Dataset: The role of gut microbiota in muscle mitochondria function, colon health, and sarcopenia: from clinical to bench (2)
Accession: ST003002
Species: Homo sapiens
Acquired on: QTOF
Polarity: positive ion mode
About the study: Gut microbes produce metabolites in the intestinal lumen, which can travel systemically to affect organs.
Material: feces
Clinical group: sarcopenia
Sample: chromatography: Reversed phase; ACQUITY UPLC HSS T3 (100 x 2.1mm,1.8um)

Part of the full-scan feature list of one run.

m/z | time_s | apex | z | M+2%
90.483 | 57 | 3.9e3 | - | -
58.988 | 57 | 3.4e3 | - | -
257.977 | 57 | 2.4e3 | - | -
97.995 | 58 | 1.3e4 | - | -
132.102 | 58 | 9.3e3 | 1 | -
116.107 | 58 | 2.9e3 | - | -
79.022 | 59 | 4.5e5 | 1 | 3
140.082 | 59 | 2.8e4 | 1 | -
251.975 | 59 | 7.1e3 | 1 | 5
130.087 | 59 | 4.2e3 | - | -
192.962 | 59 | 3.9e3 | 1 | -
63.999 | 59 | 3.2e3 | - | -
135.091 | 59 | 1.9e3 | - | -
160.134 | 59 | 2.0e5 | 1 | -
101.060 | 60 | 3.0e3 | - | -
146.118 | 60 | 9.3e4 | 1 | -
146.154 | 60 | 6.5e4 | 1 | -
179.147 | 61 | 1.2e4 | 1 | -
81.045 | 61 | 1.8e4 | 1 | -
592.210 | 61 | 2.6e3 | 1 | -
265.113 | 62 | 7.0e5 | 1 | 2
122.072 | 62 | 5.3e5 | 1 | -
144.048 | 62 | 1.5e5 | 1 | 2
113.030 | 62 | 5.1e3 | 1 | -
406.136 | 62 | 3.8e3 | 1 | -
80.050 | 62 | 2.5e3 | - | -
565.192 | 62 | 1.9e4 | 1 | 29
149.107 | 62 | 2.7e3 | - | -
187.180 | 65 | 9.1e3 | 1 | -
139.050 | 65 | 7.3e3 | 1 | -
157.133 | 65 | 3.9e3 | - | -
173.165 | 66 | 4.3e4 | 1 | -
230.186 | 66 | 1.4e4 | 1 | -
125.107 | 66 | 3.7e3 | - | -
128.107 | 67 | 1.8e3 | - | -
146.118 | 67 | 5.8e4 | - | -
182.081 | 67 | 9.2e3 | 1 | -
170.081 | 67 | 6.3e3 | - | -
150.058 | 67 | 4.7e3 | 1 | 29
133.032 | 67 | 2.8e3 | - | -
152.071 | 67 | 2.5e3 | - | -
227.138 | 67 | 1.8e3 | - | -
124.039 | 68 | 1.1e4 | - | -
137.045 | 68 | 6.0e3 | - | -
224.092 | 68 | 5.5e3 | 1 | -
164.073 | 68 | 3.6e3 | - | -
136.076 | 68 | 3.4e3 | - | -
165.054 | 68 | 3.1e3 | - | -
136.062 | 68 | 2.0e3 | - | -
80.050 | 68 | 1.9e3 | - | -
122.072 | 68 | 3.0e5 | 1 | -
144.048 | 68 | 7.3e4 | - | -
267.109 | 68 | 7.3e3 | 1 | -
133.060 | 68 | 3.6e3 | - | -
112.022 | 68 | 2.1e3 | - | -
69.070 | 69 | 4.1e3 | - | -
251.975 | 70 | 3.0e3 | - | -
164.107 | 70 | 3.0e3 | - | -
267.145 | 70 | 1.8e4 | 1 | -
153.035 | 70 | 1.7e4 | 1 | -
172.108 | 70 | 9.0e3 | 1 | -
125.040 | 70 | 6.6e3 | 1 | -
186.124 | 70 | 4.3e3 | 1 | -
97.045 | 70 | 3.2e3 | - | -
170.061 | 70 | 2.4e3 | - | -
281.186 | 70 | 2.1e3 | 1 | -
144.102 | 71 | 2.3e4 | 1 | -
98.097 | 71 | 6.3e3 | 1 | -
159.150 | 72 | 5.0e3 | 1 | -
86.097 | 72 | 2.5e5 | 1 | -
132.102 | 72 | 2.1e5 | 1 | -
230.070 | 72 | 5.8e3 | - | -
198.160 | 72 | 4.1e3 | 1 | -
230.113 | 73 | 5.7e3 | 1 | 4
150.092 | 74 | 2.6e3 | 1 | -
142.098 | 74 | 2.1e3 | - | -
209.128 | 74 | 2.0e3 | - | -
190.144 | 75 | 3.1e3 | 1 | -
161.008 | 75 | 2.7e3 | - | -
240.087 | 75 | 1.7e4 | 1 | -
174.124 | 75 | 9.3e3 | 1 | -
178.089 | 75 | 2.2e3 | - | -
196.097 | 76 | 4.0e4 | 1 | -
165.131 | 77 | 4.0e3 | 1 | -
226.107 | 77 | 1.8e3 | 1 | -
189.043 | 77 | 5.7e3 | 1 | -
198.112 | 77 | 2.0e3 | - | -
121.064 | 78 | 7.8e3 | - | -
113.034 | 78 | 2.2e3 | - | -
264.109 | 78 | 2.1e3 | - | -
156.113 | 79 | 3.9e3 | - | -
244.202 | 80 | 2.3e3 | - | -
212.091 | 80 | 2.1e3 | - | -
185.092 | 80 | 4.1e3 | 1 | 11
182.080 | 81 | 2.3e3 | - | -
263.175 | 81 | 1.8e3 | - | -
160.097 | 82 | 4.7e3 | 1 | -
224.128 | 82 | 5.1e3 | - | -
227.150 | 82 | 4.9e3 | 1 | -
240.123 | 82 | 1.9e3 | - | -
194.081 | 84 | 3.7e3 | 1 | -
258.144 | 85 | 2.2e3 | - | -
217.155 | 86 | 5.2e3 | 1 | -
194.118 | 86 | 2.0e3 | - | -
210.076 | 86 | 1.9e3 | - | -
229.118 | 86 | 1.9e3 | - | -
86.061 | 86 | 1.8e3 | - | -
137.046 | 87 | 3.2e4 | 1 | -
275.075 | 87 | 2.7e3 | 1 | -
170.075 | 87 | 1.0e4 | 1 | 4
186.148 | 87 | 2.9e3 | - | -
321.155 | 88 | 2.1e3 | 1 | -
434.189 | 89 | 3.4e4 | 1 | 6
160.134 | 89 | 1.5e4 | 1 | -
152.057 | 90 | 2.0e4 | 1 | -
182.129 | 90 | 6.8e3 | 1 | -
114.127 | 90 | 2.4e3 | - | -
268.104 | 90 | 2.0e3 | 1 | -
124.024 | 92 | 3.0e3 | - | -
180.138 | 93 | 9.7e3 | 1 | -
165.077 | 93 | 4.2e3 | - | -
190.945 | 93 | 2.0e3 | - | -
184.060 | 94 | 1.6e4 | 1 | -
166.050 | 95 | 6.5e3 | - | -
121.064 | 96 | 6.4e3 | - | -
329.127 | 96 | 3.3e3 | 1 | -
138.092 | 96 | 2.2e3 | - | -
281.186 | 97 | 5.0e3 | 1 | -
180.102 | 98 | 5.5e3 | 1 | -
214.988 | 98 | 2.8e3 | - | -
297.101 | 98 | 6.0e3 | 1 | -
264.069 | 99 | 1.1e4 | 1 | 4
98.976 | 99 | 5.6e4 | 1 | -
173.961 | 99 | 1.2e4 | - | -
140.002 | 99 | 5.8e3 | - | -
72.938 | 99 | 4.2e3 | - | -
211.108 | 99 | 3.3e3 | - | -
199.108 | 99 | 3.3e3 | 1 | -
158.997 | 100 | 3.8e3 | - | -
114.948 | 100 | 8.5e3 | - | -
155.974 | 100 | 6.1e3 | - | -
151.087 | 101 | 7.2e3 | 1 | -
260.160 | 101 | 1.9e3 | - | -
150.055 | 102 | 1.1e4 | 1 | -
268.104 | 102 | 3.2e4 | 1 | 1
136.062 | 103 | 6.2e3 | - | -
245.982 | 103 | 3.7e3 | 1 | -
170.996 | 103 | 9.7e3 | 1 | -
203.139 | 103 | 4.9e3 | 1 | -
152.986 | 103 | 4.0e3 | - | -
303.038 | 104 | 4.8e3 | 1 | -
318.003 | 104 | 2.1e3 | 1 | -
233.149 | 104 | 3.6e3 | - | -
159.113 | 105 | 4.7e3 | 1 | -
189.124 | 105 | 2.3e3 | - | -
239.139 | 105 | 2.0e3 | - | -
283.202 | 106 | 4.8e4 | 1 | 1
164.107 | 106 | 6.7e3 | 1 | -
329.128 | 106 | 3.5e3 | 1 | -
297.101 | 107 | 5.2e3 | 1 | -
195.111 | 107 | 3.1e3 | - | -
173.129 | 107 | 6.6e3 | 1 | -
279.170 | 107 | 3.9e3 | 1 | -
131.118 | 107 | 1.9e3 | - | -
252.109 | 108 | 1.5e4 | 1 | -
173.165 | 108 | 1.4e4 | 1 | -
136.062 | 108 | 7.9e3 | 1 | -
77.039 | 108 | 4.6e3 | - | -
403.189 | 108 | 3.6e3 | 1 | -
79.055 | 108 | 2.1e3 | - | -
120.081 | 109 | 2.0e5 | 1 | -
166.087 | 109 | 1.5e5 | 1 | -
103.054 | 109 | 1.5e4 | 1 | -
131.049 | 109 | 6.1e3 | 1 | -
264.054 | 109 | 4.0e3 | 1 | -
107.049 | 109 | 3.8e3 | - | -
149.060 | 109 | 2.6e3 | - | -
325.133 | 110 | 5.1e3 | 1 | 7
170.129 | 110 | 2.0e3 | - | -
150.092 | 110 | 4.0e3 | - | -
249.196 | 111 | 2.1e3 | 1 | -
563.221 | 111 | 2.4e4 | 1 | 6
282.115 | 111 | 5.2e3 | 2 | -
169.097 | 111 | 3.5e3 | - | -
278.084 | 112 | 5.2e3 | 1 | -
263.096 | 112 | 2.0e4 | 1 | -
127.050 | 112 | 1.2e4 | 1 | -
210.113 | 112 | 2.5e3 | - | -
309.181 | 113 | 4.4e3 | 1 | -
154.050 | 114 | 4.7e4 | 1 | -
157.018 | 114 | 3.7e3 | - | -
231.084 | 114 | 2.3e3 | - | -
267.128 | 116 | 2.0e4 | 1 | 3
232.097 | 116 | 2.2e3 | 1 | -
180.102 | 117 | 4.8e3 | 1 | -
250.144 | 117 | 3.7e3 | 1 | -
134.097 | 117 | 2.4e3 | - | -
211.118 | 117 | 1.9e3 | - | -
213.123 | 118 | 2.4e3 | - | -
259.119 | 120 | 1.3e4 | 1 | -
